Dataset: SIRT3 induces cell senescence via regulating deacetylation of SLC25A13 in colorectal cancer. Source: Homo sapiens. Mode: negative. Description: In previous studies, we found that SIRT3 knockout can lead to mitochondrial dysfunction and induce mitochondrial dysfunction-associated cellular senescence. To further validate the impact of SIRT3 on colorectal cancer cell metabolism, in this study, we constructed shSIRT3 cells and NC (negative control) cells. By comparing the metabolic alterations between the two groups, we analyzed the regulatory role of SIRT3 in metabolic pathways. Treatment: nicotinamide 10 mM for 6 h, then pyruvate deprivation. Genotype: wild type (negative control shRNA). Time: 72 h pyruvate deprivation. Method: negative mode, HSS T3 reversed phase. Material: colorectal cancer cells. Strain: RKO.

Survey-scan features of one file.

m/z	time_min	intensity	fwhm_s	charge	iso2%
422.0856	3.62	8.1e5	32	-	-
255.8208	3.62	2.8e5	43	-	-
872.1219	3.62	1.7e5	18	-	-
203.0480	3.63	7.5e5	18	-	-
363.0335	3.63	2.9e5	26	-	-
96.8355	3.63	2.8e5	21	-	-
133.0487	3.65	6.6e5	4	-	-
258.1447	3.65	3.0e5	14	-	-
219.0431	3.65	2.8e5	17	-	-
169.0601	3.68	2.7e5	17	-	-
163.0231	3.72	2.2e5	289	-	-
451.0220	3.72	1.8e5	8	-	-
89.0254	3.72	1.7e5	15	-	-
122.0228	3.73	1.1e6	16	-	-
95.0232	3.73	3.5e5	221	-	-
121.0276	3.75	1.7e6	21	-	-
147.0644	3.75	1.1e6	6	1	-
103.0381	3.75	9.1e5	54	-	-
117.0174	3.78	1.7e6	10	-	-
635.5644	3.78	1.7e5	26	-	-
330.0595	3.80	1.0e6	41	-	-
742.0651	3.80	7.9e5	55	-	-
354.0598	3.80	1.7e5	23	-	-
133.0487	3.82	1.7e6	12	-	-
147.0644	3.82	1.3e6	9	-	-
322.0699	3.82	3.2e5	13	-	-
655.1067	3.82	2.2e5	14	-	-
134.8632	3.84	2.5e5	40	-	-
304.0596	3.84	2.2e5	19	-	-
257.9140	3.84	1.9e5	19	-	-
633.1240	3.85	1.8e6	17	1	12
338.0651	3.85	4.6e5	18	-	-
635.0629	3.85	3.6e5	16	1	-
649.0917	3.85	1.9e5	12	-	-
554.1209	3.85	1.8e5	10	-	-
391.1343	3.85	1.7e5	13	-	-
116.9266	3.87	1.5e6	6	-	-
96.9582	3.87	1.0e6	56	-	-
664.0534	3.87	8.2e5	12	1	15
667.0610	3.87	2.8e5	13	1	44
